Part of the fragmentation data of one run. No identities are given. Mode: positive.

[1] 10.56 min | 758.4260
56.051	28
70.067	999
71.070	46
72.083	76
84.047	61
86.099	79
98.062	46
101.073	32
110.074	93
115.089	34
120.083	141
127.089	39
136.078	53
155.085	53
169.137	59
183.153	51
215.143	63
217.138	36
226.123	35
229.159	174
233.133	29
244.134	26
286.181	21

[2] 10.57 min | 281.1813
70.067	999
71.070	44
72.083	154
86.099	183
110.074	114
116.073	223
118.089	36
120.083	61
136.078	50
171.152	29
173.132	20
183.153	26
215.143	35
223.159	37
229.159	232
230.118	249
230.162	24
231.121	21
235.148	36
244.133	42
251.155	89

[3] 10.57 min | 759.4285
56.051	25
70.067	999
71.070	44
72.083	74
84.047	51
86.099	87
98.062	42
101.073	36
104.055	21
110.074	87
115.089	37
120.083	138
127.089	40
136.078	53
155.085	73
169.137	103
183.153	56
215.143	108
217.138	37
226.123	41
229.159	210
230.162	23
233.133	30
244.134	30
245.133	24
261.128	23
286.181	27
383.235	37

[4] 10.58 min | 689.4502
70.067	999
71.071	44
72.083	95
84.047	42
86.099	107
101.073	49
104.055	37
110.074	89
115.089	44
120.084	155
127.089	32
136.079	47
155.085	84
169.137	108
183.153	70
211.149	36
215.144	163
217.138	55
226.123	62
229.159	275
230.118	44
233.133	35
244.134	56
245.133	38
261.129	33
383.236	60
428.222	44
437.211	37

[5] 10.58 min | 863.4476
70.067	999
71.070	46
72.083	41
84.047	27
86.099	78
98.062	30
110.074	27
120.083	144
127.089	100
136.078	110
155.085	162
169.137	193
183.153	74
197.132	32
215.143	133
217.138	69
226.123	28
229.159	198
230.118	30
233.133	53
244.134	27
245.133	42
261.128	39
286.181	38
337.229	41
365.225	28
383.235	71
437.210	32

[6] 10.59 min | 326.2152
70.067	999
71.070	44
72.083	170
84.047	27
86.099	163
110.074	130
116.073	147
118.089	22
120.083	60
136.078	58
171.153	23
183.153	32
215.143	34
217.138	26
223.160	39
229.159	165
230.118	198
235.148	30
244.134	32
251.155	74

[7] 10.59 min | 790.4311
70.067	999
71.071	42
72.083	65
86.099	89
101.074	41
110.074	65
120.084	159
127.090	55
136.079	71
155.085	133
169.138	189
183.154	67
197.133	41
215.144	240
217.139	64
226.124	63
229.160	264
233.134	59
245.134	54
261.129	59
272.167	48
286.182	57
337.231	53
338.142	51
383.237	114
409.217	41
428.223	45
437.212	73

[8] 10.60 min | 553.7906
70.067	999
71.070	44
72.083	140
84.046	35
86.099	126
98.062	22
101.073	28
104.055	22
110.074	37
115.089	24
116.073	66
120.083	100
133.063	22
136.078	97
155.084	63
169.137	37
183.153	77
211.148	31
213.091	24
215.143	78
217.137	47
226.123	28
229.159	158
230.118	146
235.148	24
244.133	31
245.133	30
383.235	27

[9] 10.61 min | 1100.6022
86.099	264
110.074	137
120.084	315
136.079	249
155.085	691
169.137	178
183.153	822
211.149	169
215.144	158
217.138	433
226.124	239
229.160	423
230.118	619
233.133	256
240.176	155
245.134	311
252.140	371
261.129	214
263.145	159
337.230	999
338.234	190
365.226	640
428.223	236
594.337	610
595.340	196
790.429	222
838.462	170
1100.599	287

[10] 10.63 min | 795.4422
70.067	999
71.070	45
72.083	70
84.047	46
86.099	125
98.062	36
101.073	41
110.074	42
115.089	38
120.083	147
127.089	53
136.078	93
155.084	139
169.137	79
183.153	77
215.143	131
217.138	68
226.123	60
229.159	245
230.118	55
233.133	71
244.133	36
245.133	47
261.128	64
286.181	52
337.229	40
365.224	32
383.235	105

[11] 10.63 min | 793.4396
70.067	999
71.070	45
72.083	69
84.047	51
86.099	116
98.062	43
101.073	41
110.074	51
115.089	39
120.083	151
127.089	54
136.078	93
155.085	125
169.137	75
183.153	72
215.143	99
217.138	62
226.123	48
229.159	208
230.118	44
233.133	61
244.134	29
245.133	38
261.128	50
286.181	42
337.229	37
365.224	26
383.235	60

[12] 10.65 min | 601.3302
56.051	21
70.067	999
71.070	46
72.083	122
84.047	43
84.083	22
86.099	93
98.062	25
110.074	33
116.073	25
120.083	88
136.078	85
155.085	34
183.153	62
215.143	30
217.138	41
229.159	118
230.118	94
244.134	20

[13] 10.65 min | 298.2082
70.067	999
71.070	44
72.083	162
84.047	21
86.099	151
110.074	92
116.073	153
120.083	45
136.078	64
217.137	20
223.159	23
229.158	107
230.117	229
235.148	33
251.154	39

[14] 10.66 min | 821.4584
70.067	999
71.071	44
72.083	65
84.047	40
86.099	105
98.062	33
101.073	43
110.074	46
115.089	44
120.084	133
127.089	59
136.079	89
155.085	137
169.137	92
183.153	93
211.148	32
215.143	116
217.138	77
226.123	62
229.159	194
230.118	49
233.133	59
245.133	52
261.129	52
286.182	39
337.230	64
365.225	47
383.236	52

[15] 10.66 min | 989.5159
70.067	999
72.083	62
86.099	129
101.073	66
110.074	55
115.089	56
120.083	152
136.078	137
155.085	266
183.153	302
211.148	66
212.107	52
215.143	68
217.138	178
226.123	78
229.159	173
230.118	162
233.133	121
235.149	56
240.175	51
245.133	118
252.139	111
261.128	114
263.144	62
337.230	263
365.225	167
428.222	67
594.335	114

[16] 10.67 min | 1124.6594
86.099	244
101.073	123
120.083	367
136.078	299
155.085	897
169.137	119
183.153	999
211.148	142
212.107	154
217.138	476
226.123	122
229.159	362
230.118	660
233.133	236
235.148	171
240.175	188
245.133	298
252.139	394
261.128	190
263.144	151
337.230	787
338.233	148
365.225	466
594.335	431
595.338	136
838.460	128
1100.595	187
1101.599	115

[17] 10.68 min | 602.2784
70.067	999
71.070	44
72.083	113
84.047	38
86.099	90
98.062	26
110.074	34
116.073	31
120.083	87
136.078	82
155.085	36
183.153	65
215.143	31
217.138	44
229.159	105
230.118	104

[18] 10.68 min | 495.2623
70.067	999
71.071	45
72.083	147
84.047	47
84.083	29
86.099	87
110.074	99
116.073	40
120.083	66
136.079	90
183.153	40
213.091	20
215.143	25
217.138	34
223.160	22
229.159	92
230.118	112
251.155	24

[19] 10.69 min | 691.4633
56.051	29
70.067	999
71.070	45
72.083	99
74.062	21
84.047	54
84.083	21
86.099	105
98.062	45
101.073	40
104.055	22
110.074	79
115.089	40
116.073	22
120.083	139
136.078	38
155.085	40
169.137	32
183.153	58
195.117	21
215.143	71
217.138	43
226.123	48
229.159	129
230.118	30
244.133	32
245.133	25

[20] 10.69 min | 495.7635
70.067	999
71.070	45
72.083	148
84.047	39
84.083	21
86.099	119
110.074	129
116.073	75
120.083	78
136.078	89
155.085	27
183.153	64
213.091	21
215.143	30
217.138	40
223.160	30
229.159	108
230.118	173
235.148	32
251.155	32

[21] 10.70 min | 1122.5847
86.099	237
120.083	357
127.089	113
136.078	297
155.084	911
169.137	115
183.153	999
211.148	145
212.107	150
217.138	487
226.123	117
229.159	368
230.118	690
233.133	205
235.148	175
240.175	186
245.133	306
252.139	382
261.128	176
263.144	157
337.229	795
338.233	147
365.225	487
594.335	468
595.338	147
838.459	142
1100.593	195
1101.597	134

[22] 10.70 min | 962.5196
70.067	999
72.083	67
86.099	119
101.073	48
110.074	49
115.089	52
120.083	149
136.078	120
155.085	270
183.153	309
211.148	65
212.107	52
215.143	59
217.138	182
226.123	74
229.159	165
230.118	137
233.133	73
235.148	56
240.175	47
244.134	48
245.133	116
252.139	111
261.128	65
263.144	61
337.229	245
365.225	156
594.335	82

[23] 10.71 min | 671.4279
70.067	999
71.071	44
72.083	103
84.047	44
86.099	112
98.062	36
101.073	50
104.055	37
110.074	87
115.089	46
116.073	29
120.083	153
136.079	47
155.085	63
169.137	36
183.153	75
195.117	34
211.148	31
215.143	99
217.138	61
226.123	69
229.159	205
230.118	53
244.134	51
245.133	41
383.236	32
428.222	37
473.284	30

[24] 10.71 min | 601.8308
70.067	999
71.070	45
72.083	111
84.047	31
86.099	94
98.062	27
110.074	25
116.073	28
120.083	75
136.078	86
155.085	47
183.153	73
213.091	22
215.143	35
217.138	44
226.123	20
229.159	89
230.118	127
235.148	21
244.133	21
245.133	20

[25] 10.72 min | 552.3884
70.067	999
71.071	42
72.083	120
84.047	23
86.099	105
101.073	24
110.074	26
115.089	23
116.073	60
120.084	86
133.064	28
136.079	104
155.085	74
183.153	94
211.149	31
213.091	35
215.144	50
217.138	60
226.123	29
229.159	121
230.118	185
235.149	31
244.134	27
245.133	39
252.139	20
337.230	32
473.285	23

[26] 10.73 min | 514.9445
70.067	999
71.071	44
72.083	129
84.047	40
84.083	25
86.099	92
98.062	21
110.074	75
116.073	50
120.083	83
136.079	95
155.085	22
183.153	60
213.091	22
215.143	40
217.138	45
229.159	89
230.118	143
235.148	25
251.155	20

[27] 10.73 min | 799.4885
70.067	999
71.070	45
72.083	71
84.047	53
86.099	125
98.062	42
101.073	50
110.074	46
115.089	60
120.083	114
136.078	58
155.084	87
169.137	35
183.153	86
211.148	31
215.143	151
217.138	58
226.123	81
229.159	115
230.118	53
233.133	37
244.134	33
245.133	40
261.128	33
337.229	54
340.167	31
365.224	44
383.235	34

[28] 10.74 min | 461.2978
70.067	999
71.070	44
72.083	149
86.099	134
110.074	72
116.073	157
118.089	30
120.083	105
133.063	39
136.078	140
155.085	61
183.153	96
211.148	43
213.091	47
215.143	85
217.138	69
226.123	30
229.159	169
230.118	396
231.121	38
235.148	60
244.134	44
245.133	48
251.155	40
263.144	33
337.229	48
365.224	34
428.221	26

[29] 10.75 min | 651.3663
56.051	29
70.067	999
71.070	44
72.083	111
84.047	49
84.083	22
86.099	107
98.062	47
101.073	38
104.055	26
110.074	71
115.089	40
116.073	31
120.083	141
126.058	20
136.078	46
155.084	35
183.153	55
195.117	21
215.143	79
217.138	50
226.123	47
229.159	111
230.118	47
244.133	39
245.133	33

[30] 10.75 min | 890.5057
70.067	999
71.070	45
72.083	66
86.099	115
115.089	46
120.083	162
127.089	59
136.078	120
155.084	239
169.137	65
183.153	240
211.148	53
215.143	64
217.138	162
226.123	54
227.107	48
229.159	164
230.118	129
233.133	80
244.134	56
245.133	107
252.139	86
261.128	72
263.144	53
337.229	210
365.225	142
383.236	48
594.334	77

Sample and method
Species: Buttiauxella noackiae
MS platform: Q Exactive
Study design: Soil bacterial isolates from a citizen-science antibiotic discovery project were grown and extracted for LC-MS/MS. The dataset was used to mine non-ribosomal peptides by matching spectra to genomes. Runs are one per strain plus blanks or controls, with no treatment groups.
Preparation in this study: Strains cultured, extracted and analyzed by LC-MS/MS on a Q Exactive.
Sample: strain: NSW 11
Dataset: Tiny Earth JGI strains Batch 1
Repository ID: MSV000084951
